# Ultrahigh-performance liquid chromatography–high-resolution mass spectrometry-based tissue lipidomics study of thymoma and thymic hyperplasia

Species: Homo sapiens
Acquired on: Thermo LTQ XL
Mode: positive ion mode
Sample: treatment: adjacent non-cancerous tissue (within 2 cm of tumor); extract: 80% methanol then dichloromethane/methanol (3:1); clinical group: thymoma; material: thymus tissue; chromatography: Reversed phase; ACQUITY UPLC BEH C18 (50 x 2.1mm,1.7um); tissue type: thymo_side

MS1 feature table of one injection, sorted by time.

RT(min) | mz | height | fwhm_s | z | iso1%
16.25 | 941.696 | 1.9e4 | 7 | 1 | 45
16.25 | 938.792 | 1.7e4 | 8 | 1 | 53
16.25 | 102.421 | 1.6e4 | 4 | - | -
16.25 | 428.384 | 1.4e4 | 19 | - | -
16.25 | 874.761 | 1.4e4 | 7 | - | -
16.25 | 896.901 | 1.3e4 | 9 | 1 | 59
16.25 | 896.653 | 1.2e4 | 9 | - | -
16.25 | 973.805 | 1.1e4 | 13 | - | -
16.25 | 151.061 | 1.1e4 | 5 | - | -
16.25 | 384.368 | 9.9e3 | 38 | - | -
16.25 | 385.340 | 9.2e3 | 31 | - | -
16.25 | 296.259 | 8.2e3 | 13 | - | -
16.25 | 926.729 | 8.0e3 | 5 | - | -
16.27 | 187.126 | 1.7e4 | 4 | - | -
16.27 | 967.716 | 1.0e4 | 7 | - | -
16.27 | 700.626 | 9.1e3 | 16 | - | -
16.27 | 870.884 | 8.0e3 | 7 | - | -
16.27 | 110.060 | 7.5e3 | 8 | - | -
16.27 | 791.562 | 7.1e3 | 17 | - | -
16.27 | 426.321 | 7.1e3 | 25 | - | -
16.28 | 922.810 | 1.9e4 | 6 | - | -
16.30 | 804.780 | 5.0e4 | 6 | 1 | 45
16.30 | 896.874 | 1.3e4 | 9 | - | -
16.31 | 1134.890 | 3.0e4 | 6 | 1 | 80
16.31 | 754.691 | 2.5e4 | 17 | - | -
16.33 | 887.789 | 1.6e4 | 9 | - | -
16.33 | 870.705 | 1.4e4 | 16 | - | -
16.33 | 953.796 | 9.4e3 | 14 | - | -
16.33 | 863.712 | 8.3e3 | 6 | - | -
16.34 | 198.108 | 2.1e4 | 5 | - | -
16.34 | 897.741 | 1.9e4 | 6 | - | -
16.34 | 924.825 | 1.8e4 | 4 | - | -
16.34 | 912.800 | 1.4e4 | 9 | 1 | 91
16.34 | 384.365 | 1.1e4 | 8 | - | -
16.34 | 953.801 | 8.9e3 | 8 | - | -
16.34 | 385.340 | 8.8e3 | 20 | - | -
16.36 | 780.707 | 6.7e4 | 13 | 1 | 52
16.36 | 1181.890 | 2.6e4 | 6 | 1 | 56
16.36 | 443.420 | 1.4e4 | 23 | - | -
16.36 | 105.424 | 9.2e3 | 5 | - | -
16.36 | 934.783 | 8.6e3 | 7 | - | -
16.37 | 102.645 | 5.1e4 | 6 | - | -
16.37 | 927.740 | 3.2e4 | 5 | 1 | 60
16.37 | 943.712 | 2.7e4 | 6 | 1 | 62
16.37 | 976.832 | 2.2e4 | 24 | 1 | 69
16.37 | 446.370 | 2.0e4 | 14 | - | -
16.37 | 910.784 | 1.9e4 | 7 | 1 | 65
16.37 | 144.102 | 1.3e4 | 6 | - | -
16.37 | 908.768 | 1.2e4 | 14 | - | -
16.37 | 163.227 | 1.1e4 | 5 | - | -
16.37 | 790.673 | 1.1e4 | 24 | - | -
16.37 | 104.115 | 9.9e3 | 11 | - | -
16.37 | 969.730 | 9.1e3 | 5 | - | -
16.37 | 415.389 | 8.5e3 | 45 | - | -
16.37 | 126.055 | 7.3e3 | 9 | - | -
16.39 | 952.795 | 1.1e4 | 16 | - | -
16.39 | 434.324 | 8.3e3 | 15 | - | -
16.40 | 198.101 | 1.9e4 | 4 | - | -
16.40 | 1122.891 | 1.8e4 | 7 | 1 | 71
16.40 | 799.678 | 1.2e4 | 7 | - | -
16.40 | 384.325 | 9.7e3 | 8 | - | -
16.44 | 768.706 | 6.6e4 | 16 | 1 | 54
16.44 | 1152.900 | 1.5e4 | 15 | - | -
16.44 | 1144.368 | 1.2e4 | 12 | - | -
16.44 | 1142.364 | 1.1e4 | 5 | - | -
16.45 | 867.685 | 5.2e4 | 7 | 1 | 61
16.45 | 841.668 | 2.0e4 | 13 | 1 | 50
16.45 | 385.340 | 1.2e4 | 13 | - | -
16.47 | 873.723 | 5.3e4 | 11 | 1 | 20
16.47 | 825.693 | 3.6e4 | 7 | 1 | 52
16.47 | 384.333 | 2.2e4 | 21 | - | -
16.47 | 872.585 | 1.7e4 | 12 | 3 | 153
16.47 | 211.692 | 1.4e4 | 8 | - | -
16.47 | 199.981 | 1.2e4 | 4 | - | -
16.47 | 904.764 | 9.2e3 | 4 | - | -
16.48 | 338.329 | 2.2e4 | 8 | - | -
16.48 | 855.742 | 1.9e4 | 10 | 1 | 86
16.48 | 338.320 | 1.1e4 | 6 | - | -
16.50 | 873.831 | 5.6e4 | 6 | - | -
16.50 | 198.104 | 4.6e4 | 9 | - | -
16.50 | 899.722 | 4.0e4 | 7 | - | -
16.50 | 384.337 | 2.7e4 | 31 | - | -
16.50 | 847.732 | 2.4e4 | 8 | - | -
16.50 | 224.950 | 2.1e4 | 11 | - | -
16.50 | 872.490 | 1.9e4 | 6 | 2 | 88
16.50 | 914.789 | 1.9e4 | 12 | 1 | 78
16.50 | 881.759 | 1.9e4 | 7 | - | -
16.50 | 899.905 | 1.7e4 | 5 | - | -
16.50 | 873.073 | 1.4e4 | 5 | 2 | 82
16.50 | 221.412 | 1.4e4 | 6 | - | -
16.50 | 103.122 | 1.3e4 | 18 | - | -
16.50 | 873.557 | 1.2e4 | 7 | 3 | 216
16.50 | 599.463 | 9.7e3 | 6 | - | -
16.50 | 982.878 | 9.7e3 | 10 | - | -
16.50 | 218.321 | 9.4e3 | 4 | - | -
16.50 | 283.451 | 7.6e3 | 7 | - | -
16.51 | 218.196 | 4.5e4 | 10 | 2 | 19
16.51 | 899.864 | 3.7e4 | 7 | - | -
16.51 | 224.699 | 3.6e4 | 10 | - | -
16.51 | 899.698 | 3.2e4 | 5 | - | -
16.51 | 218.446 | 2.5e4 | 9 | - | -
16.51 | 872.574 | 2.1e4 | 7 | 3 | 122
16.51 | 966.359 | 1.9e4 | 6 | - | -
16.51 | 618.473 | 1.6e4 | 4 | - | -
16.51 | 1143.365 | 1.4e4 | 5 | - | -
16.51 | 384.371 | 1.3e4 | 13 | - | -
16.51 | 873.601 | 1.1e4 | 7 | - | -
16.51 | 315.549 | 1.1e4 | 4 | - | -
16.51 | 238.095 | 1.0e4 | 14 | - | -
16.51 | 792.414 | 9.9e3 | 7 | - | -
16.51 | 1153.900 | 9.2e3 | 7 | - | -
16.51 | 941.834 | 8.3e3 | 14 | - | -
16.52 | 872.693 | 7.2e4 | 10 | 1 | 55
16.52 | 872.717 | 5.7e4 | 12 | - | -
16.52 | 898.704 | 5.0e4 | 7 | 1 | 56
16.52 | 872.868 | 4.0e4 | 10 | 1 | 56
16.52 | 199.977 | 3.7e4 | 7 | - | -
16.52 | 872.629 | 3.1e4 | 5 | 1 | 56
16.52 | 903.810 | 2.7e4 | 12 | - | -
16.52 | 872.925 | 2.7e4 | 9 | - | -
16.52 | 872.903 | 2.7e4 | 11 | - | -
16.52 | 873.842 | 2.7e4 | 14 | 1 | 53
16.52 | 873.885 | 2.2e4 | 9 | - | -
16.52 | 273.494 | 2.0e4 | 16 | - | -
16.52 | 872.984 | 1.9e4 | 6 | - | -
16.52 | 872.545 | 1.7e4 | 6 | 3 | 208
16.52 | 943.814 | 1.7e4 | 7 | - | -
16.52 | 872.944 | 1.5e4 | 7 | - | -
16.52 | 720.553 | 1.5e4 | 25 | - | -
16.52 | 956.862 | 1.3e4 | 11 | 1 | 93
16.52 | 242.175 | 1.2e4 | 20 | - | -
16.52 | 718.538 | 1.2e4 | 8 | - | -
16.52 | 917.796 | 1.2e4 | 12 | - | -
16.52 | 940.805 | 1.2e4 | 15 | 1 | 89
16.52 | 791.563 | 7.6e3 | 16 | - | -
16.54 | 198.105 | 5.3e4 | 12 | - | -
16.54 | 921.723 | 3.2e4 | 8 | - | -
16.54 | 872.554 | 1.7e4 | 6 | 3 | 236
16.54 | 942.810 | 1.6e4 | 18 | - | -
16.54 | 1043.836 | 1.5e4 | 16 | 1 | 90
16.54 | 895.817 | 1.1e4 | 7 | - | -
16.54 | 918.705 | 7.6e3 | 4 | - | -
16.55 | 1136.906 | 4.8e4 | 6 | 1 | 72
16.55 | 102.981 | 2.8e4 | 12 | - | -
16.55 | 103.092 | 9.9e3 | 12 | - | -
16.57 | 1110.888 | 1.7e4 | 7 | 1 | 80
16.57 | 850.765 | 1.3e4 | 10 | - | -
16.57 | 339.334 | 1.1e4 | 13 | - | -
16.57 | 936.802 | 8.9e3 | 11 | - | -
16.58 | 929.823 | 2.1e4 | 13 | - | -
16.58 | 898.907 | 2.1e4 | 4 | - | -
16.58 | 1122.889 | 1.3e4 | 5 | - | -
16.58 | 1069.854 | 9.4e3 | 11 | - | -
16.60 | 879.730 | 4.1e4 | 13 | - | -
16.60 | 384.323 | 1.4e4 | 14 | - | -
16.60 | 113.107 | 1.0e4 | 8 | - | -
16.60 | 265.195 | 8.1e3 | 13 | - | -
16.60 | 792.409 | 7.2e3 | 6 | - | -
16.61 | 810.743 | 1.9e4 | 13 | - | -
16.61 | 453.388 | 1.0e4 | 9 | - | -
16.63 | 782.723 | 6.6e4 | 13 | 1 | 51
16.63 | 356.352 | 9.7e3 | 10 | - | -
16.63 | 176.107 | 8.2e3 | 9 | - | -
16.63 | 430.416 | 7.5e3 | 6 | - | -
16.64 | 912.800 | 4.3e4 | 9 | 1 | 51
16.64 | 901.826 | 2.8e4 | 5 | - | -
16.64 | 945.728 | 1.6e4 | 14 | - | -
16.64 | 187.126 | 1.4e4 | 9 | - | -
16.64 | 940.832 | 1.2e4 | 6 | - | -
16.64 | 436.341 | 1.1e4 | 7 | - | -
16.64 | 663.453 | 7.9e3 | 10 | - | -
16.66 | 102.757 | 8.1e4 | 9 | - | -
16.66 | 914.815 | 4.4e4 | 7 | 1 | 54
16.66 | 102.869 | 4.2e4 | 6 | - | -
16.66 | 1124.902 | 2.9e4 | 6 | 1 | 70
16.66 | 898.838 | 2.8e4 | 7 | - | -
16.66 | 889.805 | 1.8e4 | 6 | - | -
16.66 | 946.732 | 1.5e4 | 6 | - | -
16.66 | 384.369 | 1.1e4 | 45 | - | -
16.66 | 891.739 | 9.4e3 | 6 | - | -
16.66 | 865.726 | 9.1e3 | 7 | - | -
16.66 | 1150.923 | 8.9e3 | 5 | - | -
16.66 | 175.163 | 7.8e3 | 7 | - | -
16.66 | 429.341 | 7.3e3 | 5 | - | -
16.67 | 929.756 | 1.8e4 | 9 | 1 | 86
16.67 | 977.834 | 1.5e4 | 15 | - | -
16.67 | 485.466 | 1.5e4 | 11 | - | -
16.67 | 837.774 | 1.3e4 | 5 | - | -
16.67 | 1106.893 | 8.8e3 | 4 | - | -
16.67 | 708.511 | 8.2e3 | 9 | - | -
16.67 | 273.254 | 7.8e3 | 5 | - | -
16.67 | 882.765 | 7.6e3 | 5 | - | -
16.67 | 455.420 | 7.2e3 | 4 | - | -
16.67 | 971.745 | 7.1e3 | 5 | - | -
16.69 | 218.139 | 1.5e4 | 13 | - | -
16.69 | 413.381 | 7.6e3 | 9 | - | -
16.70 | 599.971 | 1.3e4 | 4 | - | -
16.73 | 855.733 | 1.4e4 | 5 | - | -
16.73 | 385.359 | 7.8e3 | 13 | - | -
16.75 | 198.107 | 6.1e4 | 6 | - | -
16.75 | 848.820 | 5.1e4 | 6 | 1 | 70
16.75 | 849.804 | 4.3e4 | 10 | - | -
16.75 | 338.330 | 2.9e4 | 4 | - | -
16.75 | 848.721 | 2.7e4 | 9 | - | -
16.75 | 931.839 | 1.9e4 | 12 | - | -
16.75 | 875.020 | 1.9e4 | 8 | - | -
16.75 | 875.166 | 1.8e4 | 7 | - | -
16.76 | 849.738 | 3.3e4 | 9 | - | -
16.76 | 875.082 | 2.2e4 | 6 | - | -
16.76 | 858.763 | 2.2e4 | 7 | - | -
16.76 | 875.055 | 1.8e4 | 8 | - | -
16.76 | 840.746 | 1.5e4 | 8 | - | -
16.76 | 221.916 | 1.5e4 | 8 | - | -
16.76 | 839.743 | 1.4e4 | 8 | - | -
16.76 | 242.175 | 1.3e4 | 15 | - | -
16.76 | 167.013 | 1.2e4 | 17 | - | -
16.76 | 924.733 | 9.1e3 | 5 | - | -
16.78 | 922.731 | 6.4e4 | 15 | - | -
16.78 | 218.700 | 5.7e4 | 9 | - | -
16.78 | 876.764 | 5.2e4 | 10 | - | -
16.78 | 199.979 | 4.6e4 | 5 | - | -
16.78 | 875.924 | 4.1e4 | 5 | 1 | 34
16.78 | 225.203 | 3.8e4 | 9 | 2 | 22
16.78 | 218.950 | 2.9e4 | 10 | - | -
16.78 | 1138.921 | 2.7e4 | 8 | 1 | 65
16.78 | 901.709 | 2.3e4 | 9 | - | -
16.78 | 918.810 | 2.3e4 | 13 | - | -
16.78 | 874.553 | 2.3e4 | 11 | 3 | 253
16.78 | 225.454 | 2.3e4 | 8 | - | -
16.78 | 1045.853 | 2.1e4 | 8 | - | -
16.78 | 618.473 | 1.8e4 | 9 | - | -
16.78 | 930.809 | 1.8e4 | 6 | 1 | 53
16.78 | 906.779 | 1.7e4 | 11 | - | -
16.78 | 385.341 | 1.7e4 | 4 | - | -
16.78 | 958.879 | 1.6e4 | 11 | - | -
16.78 | 218.825 | 1.5e4 | 7 | - | -
16.78 | 979.850 | 1.4e4 | 17 | - | -
16.78 | 383.335 | 1.3e4 | 20 | - | -
16.78 | 828.713 | 1.3e4 | 5 | - | -
16.78 | 198.186 | 1.2e4 | 12 | - | -
16.78 | 984.893 | 1.1e4 | 11 | - | -
16.78 | 332.331 | 9.0e3 | 18 | - | -
16.78 | 190.889 | 8.8e3 | 18 | - | -
16.78 | 792.416 | 8.1e3 | 7 | - | -
16.79 | 283.742 | 8.0e4 | 12 | - | -
16.79 | 906.757 | 7.9e4 | 17 | - | -
16.79 | 198.105 | 6.7e4 | 11 | - | -
16.79 | 875.872 | 5.1e4 | 8 | 1 | 41
16.79 | 874.533 | 2.6e4 | 7 | 2 | 98
16.79 | 874.581 | 2.3e4 | 9 | 3 | 249
16.79 | 966.359 | 2.1e4 | 7 | - | -
16.79 | 601.476 | 1.9e4 | 10 | 1 | 54
16.79 | 388.393 | 1.7e4 | 8 | - | -
16.79 | 875.066 | 1.7e4 | 4 | - | -
16.79 | 942.828 | 1.5e4 | 4 | 1 | 73
16.79 | 432.237 | 1.3e4 | 13 | - | -
16.79 | 849.842 | 1.3e4 | 13 | - | -
16.79 | 283.839 | 1.2e4 | 4 | - | -
16.79 | 315.549 | 1.2e4 | 9 | - | -
16.79 | 932.770 | 1.1e4 | 9 | - | -
16.79 | 283.548 | 1.0e4 | 9 | - | -
16.79 | 956.860 | 9.7e3 | 12 | - | -
16.81 | 874.871 | 7.5e4 | 10 | 1 | 41
16.81 | 900.890 | 4.2e4 | 11 | 1 | 64
16.81 | 900.900 | 3.0e4 | 8 | - | -
16.81 | 874.959 | 2.9e4 | 9 | - | -
16.81 | 429.498 | 2.8e4 | 12 | - | -
16.81 | 875.688 | 2.7e4 | 6 | - | -
16.81 | 875.629 | 2.6e4 | 4 | - | -
16.81 | 799.904 | 2.5e4 | 13 | - | -
16.81 | 874.498 | 2.2e4 | 9 | 2 | 97
16.81 | 848.712 | 2.0e4 | 11 | - | -
16.81 | 848.854 | 1.9e4 | 9 | 1 | 83
16.81 | 442.399 | 1.8e4 | 6 | - | -
16.81 | 901.055 | 1.7e4 | 9 | - | -
16.81 | 901.699 | 1.6e4 | 10 | - | -
16.81 | 198.025 | 1.6e4 | 9 | - | -
16.81 | 875.046 | 1.5e4 | 8 | - | -
16.81 | 848.869 | 1.4e4 | 7 | - | -
16.81 | 212.196 | 1.4e4 | 11 | - | -
16.81 | 917.811 | 1.3e4 | 5 | - | -
16.81 | 524.621 | 1.2e4 | 12 | - | -
16.81 | 931.772 | 9.1e3 | 18 | - | -
16.81 | 908.762 | 8.8e3 | 12 | - | -
16.82 | 869.701 | 3.5e4 | 17 | 1 | 64
16.82 | 902.768 | 3.2e4 | 8 | - | -
16.82 | 900.732 | 3.0e4 | 6 | 1 | 69
16.82 | 273.494 | 2.1e4 | 8 | - | -
16.82 | 875.978 | 1.8e4 | 7 | - | -
16.82 | 1046.857 | 1.2e4 | 11 | - | -
16.82 | 138.091 | 7.5e3 | 6 | - | -
16.84 | 853.726 | 7.0e4 | 17 | 1 | 59
16.84 | 199.974 | 2.2e4 | 28 | - | -
16.84 | 856.775 | 1.9e4 | 8 | 1 | 70
16.84 | 944.826 | 1.8e4 | 10 | 1 | 83
16.84 | 848.667 | 1.2e4 | 6 | - | -
16.84 | 241.594 | 1.2e4 | 18 | - | -
16.84 | 916.845 | 1.2e4 | 11 | - | -
16.84 | 943.842 | 1.1e4 | 12 | - | -
16.84 | 769.694 | 1.0e4 | 22 | - | -
16.84 | 938.817 | 1.0e4 | 10 | - | -
16.84 | 473.394 | 8.3e3 | 13 | - | -
16.85 | 916.805 | 1.6e4 | 12 | - | -
16.85 | 384.322 | 1.1e4 | 17 | - | -
16.87 | 102.981 | 3.4e4 | 8 | - | -
16.87 | 923.736 | 2.0e4 | 15 | - | -
16.87 | 874.627 | 1.4e4 | 6 | - | -
16.87 | 919.712 | 1.1e4 | 12 | - | -
16.87 | 947.745 | 1.0e4 | 9 | - | -
16.87 | 104.115 | 9.8e3 | 30 | - | -
16.87 | 103.093 | 8.8e3 | 10 | - | -
16.88 | 848.823 | 1.9e4 | 7 | - | -
16.88 | 926.842 | 1.7e4 | 6 | - | -
16.88 | 827.710 | 1.7e4 | 17 | - | -
16.88 | 942.845 | 1.2e4 | 10 | - | -
16.88 | 445.400 | 9.3e3 | 6 | - | -
16.90 | 198.108 | 4.0e4 | 6 | - | -
16.90 | 978.846 | 1.6e4 | 15 | - | -
16.90 | 1071.869 | 1.5e4 | 14 | - | -
16.90 | 180.102 | 7.8e3 | 10 | - | -
16.91 | 914.814 | 5.4e4 | 9 | 1 | 73
16.91 | 575.468 | 8.2e3 | 8 | - | -
16.92 | 900.864 | 2.5e4 | 5 | - | -
16.92 | 663.453 | 7.1e3 | 9 | - | -
16.94 | 384.324 | 1.2e4 | 15 | - | -
16.95 | 894.701 | 8.0e3 | 5 | - | -
16.97 | 891.807 | 9.2e3 | 4 | - | -
16.98 | 954.857 | 8.3e3 | 8 | - | -
17.02 | 876.754 | 7.9e4 | 4 | 1 | 78
17.02 | 876.883 | 3.6e4 | 11 | 1 | 78
17.02 | 876.712 | 2.9e4 | 9 | 1 | 81
17.02 | 876.693 | 2.5e4 | 8 | 1 | 47
17.02 | 876.959 | 1.8e4 | 10 | - | -
17.02 | 227.164 | 1.2e4 | 55 | - | -
17.03 | 877.758 | 5.9e4 | 7 | 1 | 34
17.03 | 103.205 | 3.6e4 | 9 | - | -
17.03 | 219.203 | 3.0e4 | 10 | 2 | 20
17.03 | 219.454 | 1.6e4 | 10 | - | -
17.03 | 812.761 | 1.4e4 | 18 | - | -
17.03 | 103.317 | 1.1e4 | 6 | - | -
17.03 | 921.830 | 1.0e4 | 13 | - | -
17.04 | 877.837 | 6.5e4 | 4 | 1 | 37
17.04 | 877.746 | 3.9e4 | 7 | - | -
17.04 | 225.707 | 2.0e4 | 11 | - | -
17.04 | 877.051 | 1.1e4 | 7 | - | -
17.04 | 949.761 | 9.6e3 | 15 | - | -
17.04 | 241.602 | 8.4e3 | 15 | - | -
17.04 | 919.827 | 7.5e3 | 13 | - | -
17.04 | 718.537 | 7.4e3 | 25 | - | -
17.06 | 905.856 | 3.1e4 | 8 | - | -
17.06 | 933.855 | 1.7e4 | 13 | - | -
17.06 | 944.837 | 1.1e4 | 12 | - | -
17.06 | 618.503 | 9.6e3 | 10 | - | -
17.06 | 1073.884 | 8.5e3 | 13 | - | -
17.06 | 241.605 | 8.0e3 | 10 | - | -
17.07 | 855.742 | 5.5e4 | 14 | 1 | 58
17.07 | 902.765 | 4.6e4 | 7 | 1 | 55
17.07 | 198.107 | 4.2e4 | 9 | - | -
17.07 | 199.979 | 3.4e4 | 5 | - | -
17.07 | 858.791 | 3.1e4 | 8 | 1 | 58
17.07 | 871.715 | 3.1e4 | 13 | - | -
17.07 | 876.921 | 2.8e4 | 6 | 1 | 61
17.07 | 876.699 | 2.8e4 | 7 | - | -
17.07 | 902.936 | 2.1e4 | 9 | - | -
17.07 | 877.885 | 2.1e4 | 9 | - | -
17.07 | 902.913 | 2.0e4 | 11 | 1 | 82
17.07 | 877.922 | 1.8e4 | 5 | - | -
17.07 | 429.517 | 1.7e4 | 9 | - | -
17.07 | 966.408 | 1.6e4 | 10 | - | -
17.07 | 946.841 | 1.6e4 | 10 | 1 | 52
17.07 | 903.904 | 1.6e4 | 9 | - | -
17.07 | 960.894 | 1.5e4 | 12 | - | -
17.07 | 799.902 | 1.5e4 | 12 | - | -
17.07 | 876.627 | 1.3e4 | 7 | - | -
17.07 | 903.716 | 1.3e4 | 6 | - | -
17.07 | 225.958 | 1.3e4 | 10 | - | -
17.07 | 945.865 | 1.2e4 | 13 | - | -
17.07 | 1047.867 | 1.0e4 | 14 | - | -
17.07 | 315.562 | 9.4e3 | 12 | - | -
17.07 | 884.804 | 8.7e3 | 11 | 1 | 73
17.07 | 212.699 | 8.5e3 | 5 | - | -
17.07 | 339.333 | 8.1e3 | 26 | - | -
17.07 | 573.444 | 7.9e3 | 7 | - | -
17.07 | 380.315 | 7.5e3 | 36 | - | -
17.07 | 755.452 | 7.2e3 | 12 | - | -
17.09 | 902.861 | 7.7e4 | 8 | - | -
17.09 | 832.776 | 2.5e4 | 7 | 1 | 67
17.09 | 903.889 | 1.4e4 | 9 | - | -
17.09 | 851.747 | 1.3e4 | 9 | - | -
17.09 | 933.786 | 1.3e4 | 9 | - | -
17.09 | 892.831 | 9.7e3 | 6 | - | -
17.09 | 339.335 | 9.4e3 | 7 | - | -
17.09 | 198.025 | 9.0e3 | 14 | - | -
17.10 | 876.773 | 7.9e4 | 6 | 1 | 58
17.10 | 902.785 | 5.3e4 | 5 | 1 | 71
17.10 | 384.335 | 3.1e4 | 11 | - | -
17.10 | 904.871 | 2.2e4 | 10 | - | -
17.10 | 618.496 | 8.9e3 | 16 | - | -
17.12 | 384.337 | 3.1e4 | 6 | 1 | 35
17.12 | 850.842 | 1.1e4 | 7 | - | -
